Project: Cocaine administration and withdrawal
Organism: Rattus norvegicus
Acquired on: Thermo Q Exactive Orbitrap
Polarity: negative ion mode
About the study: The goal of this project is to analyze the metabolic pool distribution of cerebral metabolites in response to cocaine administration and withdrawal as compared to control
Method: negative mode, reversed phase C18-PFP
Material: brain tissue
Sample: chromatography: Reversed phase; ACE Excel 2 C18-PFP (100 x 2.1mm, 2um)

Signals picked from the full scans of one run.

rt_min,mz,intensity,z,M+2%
5.75,664.9,2.7e4,-,-
5.75,496.3,2.1e4,1,-
5.75,409.4,2.0e4,-,-
5.75,473.4,1.9e4,-,-
5.75,823.4,1.9e4,-,-
5.75,979.0,1.4e4,-,-
5.75,938.6,1.3e4,-,-
5.75,683.0,1.3e4,-,-
5.75,940.2,1.3e4,-,-
5.75,727.7,1.2e4,-,-
5.75,700.7,1.1e4,-,-
5.75,841.6,1.0e4,-,-
5.75,555.3,9.3e3,-,-
5.75,707.4,8.1e3,-,-
5.75,768.3,6.4e3,-,-
5.76,492.4,4.5e4,1,-
5.76,601.8,4.4e4,-,-
5.76,662.9,3.1e4,-,-
5.76,460.4,2.6e4,-,-
5.76,556.2,2.2e4,1,-
5.76,895.0,2.2e4,-,-
5.76,550.5,2.0e4,-,-
5.76,802.6,2.0e4,-,-
5.76,685.3,1.7e4,-,-
5.76,437.4,1.2e4,-,-
5.76,699.7,1.0e4,-,-
5.76,541.6,1.0e4,-,-
5.76,991.3,7.8e3,-,-
5.76,328.7,7.2e3,-,-
5.77,565.6,3.2e4,1,-
5.77,550.1,2.6e4,-,-
5.77,421.2,2.5e4,-,-
5.77,325.4,2.5e4,-,-
5.77,501.4,2.5e4,-,-
5.77,877.7,2.2e4,-,-
5.77,466.3,2.1e4,1,-
5.77,538.5,2.1e4,1,-
5.77,271.3,1.9e4,-,-
5.77,499.4,1.9e4,-,-
5.77,491.4,1.8e4,-,-
5.77,944.0,1.8e4,-,-
5.77,387.2,1.4e4,-,-
5.77,994.0,1.0e4,-,-
5.77,243.3,1.0e4,-,-
5.77,769.5,8.2e3,-,-
5.77,145.0,7.6e3,-,-
5.77,411.3,6.5e3,-,-
5.77,229.1,6.5e3,-,-
5.77,405.3,3.6e4,-,-
5.77,905.5,3.2e4,-,-
5.77,686.1,2.7e4,-,-
5.77,313.0,2.6e4,-,-
5.77,416.4,2.6e4,-,-
5.77,750.7,2.6e4,1,-
5.77,404.3,2.4e4,-,-
5.77,894.0,1.8e4,-,-
5.77,435.3,1.7e4,-,-
5.77,231.3,1.6e4,-,-
5.77,421.5,1.6e4,-,-
5.77,498.8,1.4e4,-,-
5.77,656.7,1.4e4,-,-
5.77,436.2,1.4e4,-,-
5.77,371.4,1.4e4,-,-
5.77,356.6,1.2e4,-,-
5.77,988.0,1.2e4,-,-
5.77,963.7,1.2e4,-,-
5.77,973.6,1.1e4,-,-
5.77,95.0,1.1e4,-,-
5.77,848.2,1.1e4,-,-
5.77,770.4,9.8e3,-,-
5.77,591.8,9.7e3,-,-
5.77,854.0,8.6e3,-,-
5.77,524.6,8.2e3,-,-
5.77,272.5,8.2e3,-,-
5.77,680.8,7.7e3,-,-
5.77,441.4,7.4e3,-,-
5.77,215.1,7.0e3,-,-
5.78,834.2,3.2e4,-,-
5.78,420.7,2.7e4,-,-
5.78,858.1,2.0e4,-,-
5.78,926.4,1.8e4,1,-
5.78,862.6,1.6e4,-,-
5.78,607.0,1.4e4,-,-
5.78,721.5,1.2e4,1,-
5.78,183.2,1.1e4,-,-
5.78,607.8,9.3e3,-,-
5.78,402.3,9.0e3,-,-
5.78,995.9,8.7e3,-,-
5.78,946.1,8.5e3,-,-
5.78,966.9,7.4e3,-,-
5.78,934.5,7.0e3,-,-
5.78,704.5,6.7e3,-,-
5.79,819.6,2.4e4,-,-
5.79,676.7,2.4e4,1,-
5.79,891.6,2.4e4,-,-
5.79,653.6,1.7e4,-,-
5.79,955.8,1.3e4,-,-
5.79,843.3,1.3e4,-,-
5.79,915.8,1.2e4,-,-
5.79,970.2,1.1e4,1,-
5.79,920.5,1.1e4,-,-
5.79,946.5,1.1e4,-,-
5.79,947.5,1.1e4,-,-
5.79,948.0,9.7e3,-,-
5.79,603.1,9.4e3,-,-
5.79,655.5,9.1e3,-,-
5.79,816.3,8.7e3,-,-
5.79,691.7,7.1e3,-,-
5.79,552.9,6.8e3,-,-
5.79,800.9,6.6e3,-,-
5.79,597.9,6.2e3,-,-
5.79,836.9,4.0e4,-,-
5.79,820.3,3.3e4,1,-
5.79,881.3,2.6e4,1,-
5.79,918.7,2.0e4,-,-
5.79,713.5,1.9e4,-,-
5.79,606.2,1.8e4,-,-
5.79,914.3,1.6e4,-,-
5.79,726.7,1.5e4,-,-
5.79,701.6,1.4e4,-,-
5.79,953.4,8.8e3,1,-
5.79,776.6,8.5e3,-,-
5.79,437.2,8.2e3,-,-
5.79,942.3,7.2e3,-,-
5.80,644.0,3.0e4,-,-
5.80,857.1,1.7e4,-,-
5.80,888.7,1.6e4,-,-
5.80,957.5,1.3e4,-,-
5.80,797.6,1.3e4,-,-
5.80,922.5,1.2e4,-,-
5.80,462.5,1.1e4,-,-
5.80,504.4,9.8e3,-,-
5.80,515.1,9.5e3,-,-
5.80,735.7,9.2e3,-,-
5.80,671.6,9.2e3,-,-
5.80,764.6,8.7e3,-,-
5.80,801.7,8.4e3,-,-
5.80,848.9,8.1e3,-,-
5.80,505.4,7.5e3,-,-
5.80,545.7,6.7e3,-,-
5.80,165.1,5.9e3,-,-
5.81,634.8,2.0e4,-,-
5.81,924.6,1.8e4,-,-
5.81,880.6,1.5e4,-,-
5.81,800.0,1.5e4,-,-
5.81,731.6,1.5e4,-,-
5.81,823.9,1.3e4,-,-
5.81,361.4,1.3e4,-,-
5.81,838.3,1.2e4,-,-
5.81,247.1,1.2e4,-,-
5.81,823.1,1.2e4,-,-
5.81,704.2,1.2e4,-,-
5.81,982.6,1.2e4,-,-
5.81,868.1,1.1e4,-,-
5.81,829.3,1.0e4,-,-
5.81,919.2,9.1e3,-,-
5.81,87.0,8.6e3,-,-
5.81,977.4,8.4e3,-,-
5.81,630.1,4.5e4,-,-
5.81,643.6,4.4e4,1,-
5.81,382.4,4.2e4,-,-
5.81,227.2,3.3e4,-,-
5.81,368.6,2.8e4,-,-
5.81,866.4,2.3e4,-,-
5.81,379.2,2.2e4,-,-
5.81,712.4,2.2e4,-,-
5.81,241.3,1.9e4,-,-
5.81,915.2,1.7e4,1,-
5.81,171.1,1.4e4,-,-
5.81,697.0,1.2e4,-,-
5.81,887.7,1.2e4,-,-
5.81,885.7,1.1e4,1,-
5.81,948.5,1.0e4,-,-
5.81,715.3,1.0e4,-,-
5.81,840.3,9.0e3,-,-
5.81,123.0,7.3e3,-,-
5.81,921.8,6.9e3,-,-
5.82,91.0,3.9e4,-,-
5.82,569.2,1.9e4,-,-
5.82,843.7,1.9e4,1,-
5.82,855.5,1.8e4,-,-
5.82,443.4,1.8e4,-,-
5.82,652.4,1.6e4,-,-
5.82,348.6,1.5e4,-,-
5.82,700.8,1.3e4,-,-
5.82,883.3,1.3e4,-,-
5.82,381.4,1.2e4,-,-
5.82,689.3,1.1e4,-,-
5.82,577.7,1.1e4,-,-
5.82,895.9,1.1e4,-,-
5.82,731.0,9.1e3,-,-
5.82,670.5,8.3e3,-,-
5.82,380.5,8.1e3,-,-
5.82,728.5,6.9e3,-,-
5.82,778.8,6.9e3,-,-
5.82,596.5,6.6e3,-,-
5.82,777.4,6.3e3,-,-
5.83,570.1,4.2e4,1,-
5.83,818.3,2.8e4,-,-
5.83,900.3,2.3e4,-,-
5.83,327.0,2.2e4,-,-
5.83,854.3,1.4e4,-,-
5.83,651.3,1.3e4,-,-
5.83,896.8,1.3e4,-,-
5.83,584.0,1.3e4,-,-
5.83,684.0,1.2e4,-,-
5.83,895.5,1.1e4,-,-
5.83,703.6,1.1e4,-,-
5.83,228.5,9.4e3,-,-
5.83,869.0,9.0e3,-,-
5.83,985.5,6.0e3,-,-
5.83,889.7,2.0e4,-,-
5.83,938.1,1.9e4,-,-
5.83,914.0,1.9e4,-,-
5.83,841.4,1.2e4,-,-
5.83,600.6,1.1e4,-,-
5.83,850.9,8.8e3,-,-
5.84,673.6,3.6e4,-,-
5.84,810.6,2.7e4,-,-
5.84,812.1,2.5e4,-,-
5.84,725.5,2.4e4,-,-
5.84,917.4,2.3e4,-,-
5.84,940.3,2.1e4,1,-
5.84,834.7,2.0e4,-,-
5.84,906.5,1.7e4,1,-
5.84,845.8,1.4e4,-,-
5.84,775.5,1.4e4,-,-
5.84,341.4,1.4e4,-,-
5.84,599.5,1.3e4,-,-
5.84,969.8,9.7e3,-,-
5.84,962.5,8.9e3,-,-
5.84,943.2,8.7e3,-,-
5.84,814.0,7.6e3,-,-
5.84,782.7,7.2e3,-,-
5.84,999.7,7.1e3,-,-
5.84,780.0,6.9e3,-,-
5.84,628.2,5.9e3,-,-
5.85,930.2,3.1e4,-,-
5.85,897.5,2.5e4,1,-
5.85,809.3,1.8e4,-,-
5.85,448.5,1.1e4,-,-
5.85,880.2,1.1e4,-,-
5.85,828.5,1.1e4,-,-
5.85,735.2,9.7e3,-,-
5.85,990.4,8.3e3,-,-
5.85,551.3,8.2e3,-,-
5.85,992.1,7.3e3,-,-
5.85,970.5,6.5e3,-,-
5.85,438.4,5.8e3,-,-
5.85,843.2,1.6e4,-,-
5.85,865.5,1.5e4,-,-
5.85,747.8,1.4e4,-,-
5.85,800.5,1.0e4,-,-
5.85,923.3,1.0e4,-,-
5.85,912.0,8.5e3,-,-
5.85,822.4,7.9e3,-,-
5.85,869.7,7.9e3,-,-
5.85,474.3,6.1e3,-,-
5.86,400.7,3.8e4,-,-
5.86,903.7,3.0e4,-,-
5.86,737.0,1.5e4,-,-
5.86,824.5,1.4e4,-,-
5.86,475.4,1.3e4,-,-
5.86,360.4,1.3e4,-,-
5.86,958.6,1.2e4,1,-
5.86,691.3,9.4e3,-,-
5.86,580.4,9.1e3,-,-
5.86,657.7,8.9e3,-,-
5.86,986.8,7.9e3,1,-
5.86,536.4,6.6e3,-,-
5.86,783.7,5.9e3,-,-
5.87,657.2,3.7e4,-,-
5.87,902.6,2.5e4,-,-
5.87,901.4,2.2e4,-,-
5.87,714.8,1.9e4,-,-
5.87,492.4,1.9e4,-,-
5.87,733.9,1.8e4,-,-
5.87,647.8,1.8e4,-,-
5.87,879.1,1.7e4,-,-
5.87,853.9,1.3e4,-,-
5.87,863.8,1.3e4,-,-
5.87,845.1,1.3e4,-,-
5.87,741.6,1.2e4,-,-
5.87,954.3,1.2e4,-,-
5.87,977.8,1.1e4,-,-
5.87,398.3,1.0e4,-,-
5.87,699.4,9.1e3,-,-
5.87,815.3,9.0e3,-,-
5.87,798.4,7.9e3,-,-
5.87,950.5,7.8e3,-,-
5.87,778.3,7.3e3,-,-
5.87,993.6,7.2e3,-,-
5.87,758.4,7.1e3,-,-
5.87,971.5,6.3e3,-,-
5.87,808.3,3.1e4,-,-
5.87,864.4,2.9e4,-,-
5.87,638.7,2.6e4,-,-
5.87,761.7,2.4e4,-,-
5.87,871.5,2.3e4,-,-
5.87,619.5,2.3e4,1,-
5.87,315.2,1.8e4,-,-
5.87,910.8,1.7e4,-,-
5.87,637.4,1.3e4,-,-
5.87,644.5,1.3e4,-,-
5.87,265.4,1.3e4,-,-
5.87,686.6,1.2e4,-,-
5.87,93.0,1.2e4,-,-
5.87,949.1,1.1e4,-,-
5.87,423.4,1.1e4,-,-
5.87,466.6,7.0e3,-,-
5.87,270.3,6.9e3,-,-
5.87,425.1,6.6e3,-,-
5.88,606.1,3.6e4,1,-
5.88,802.5,3.6e4,-,-
5.88,620.0,2.7e4,1,-
5.88,900.7,2.3e4,-,-
5.88,653.2,1.7e4,1,-
5.88,479.7,1.0e4,-,-
5.88,752.6,9.8e3,-,-
5.88,739.8,8.6e3,-,-
5.88,636.6,7.9e3,-,-
5.88,434.6,7.4e3,-,-
5.89,462.4,2.1e4,-,-
5.89,736.5,2.0e4,-,-
5.89,943.7,1.7e4,-,-
5.89,664.8,1.6e4,-,-
5.89,928.3,1.5e4,-,-
5.89,924.9,1.4e4,1,-
5.89,852.2,1.4e4,-,-
5.89,689.6,8.4e3,-,-
5.89,730.3,6.5e3,-,-
5.89,388.3,6.4e3,-,-
5.89,615.8,6.3e3,-,-
5.89,437.2,6.3e3,-,-
5.90,368.4,3.7e4,-,-
5.90,603.8,2.2e4,1,-
5.90,834.7,1.9e4,-,-
5.90,687.7,1.9e4,-,-
5.90,826.3,1.7e4,-,-
5.90,772.6,1.6e4,-,-
5.90,886.1,1.3e4,-,-
5.90,928.1,1.2e4,-,-
5.90,757.9,1.2e4,-,-
5.90,696.4,1.2e4,-,-
5.90,828.2,1.1e4,-,-
5.90,735.6,1.0e4,-,-
5.90,870.4,9.7e3,-,-
5.90,839.1,9.0e3,-,-
5.90,856.9,7.4e3,-,-
5.90,159.0,7.4e3,-,-
5.90,913.3,6.5e3,-,-
5.90,595.4,4.6e4,-,-
5.90,914.5,2.1e4,-,-
5.90,665.6,2.1e4,-,-
5.90,826.0,2.0e4,-,-
5.90,419.6,1.8e4,-,-
5.90,918.1,1.6e4,-,-
5.90,864.7,1.6e4,-,-
5.90,903.1,1.3e4,-,-
5.90,801.4,1.2e4,-,-
5.90,627.1,1.0e4,-,-
5.90,536.9,9.7e3,-,-
5.90,703.0,7.5e3,-,-
5.90,618.2,6.8e3,-,-
5.91,382.3,1.9e4,1,-
5.91,952.4,1.3e4,-,-
5.91,900.3,1.1e4,-,-
5.91,737.6,1.1e4,-,-
5.91,501.1,6.1e3,-,-
5.91,187.1,5.8e3,-,-
5.92,662.7,3.8e4,-,-
5.92,241.3,3.7e4,-,-
5.92,639.8,2.7e4,-,-
5.92,676.8,2.5e4,-,-
5.92,734.5,2.0e4,-,-
5.92,817.5,1.5e4,-,-
5.92,747.3,1.3e4,-,-
5.92,732.7,1.3e4,-,-
5.92,508.6,1.2e4,-,-
5.92,336.4,1.2e4,-,-
5.92,637.0,1.1e4,-,-
5.92,685.4,1.1e4,-,-
5.92,825.1,9.8e3,-,-
5.92,680.8,7.9e3,-,-
5.92,531.2,6.3e3,-,-
5.92,429.1,1.5e4,-,-
5.92,941.7,1.3e4,-,-
5.92,923.6,1.2e4,-,-
5.92,540.1,1.2e4,-,-
5.92,494.5,9.9e3,-,-
5.92,530.1,9.4e3,-,-
5.92,607.4,8.4e3,-,-
5.92,936.4,7.3e3,-,-
5.92,907.8,6.4e3,-,-
5.93,341.2,4.0e4,1,-
5.93,743.5,3.7e4,-,-
5.93,904.3,3.4e4,1,-
5.93,630.8,3.4e4,-,-
5.93,862.9,2.9e4,-,-
5.93,354.0,2.0e4,-,-
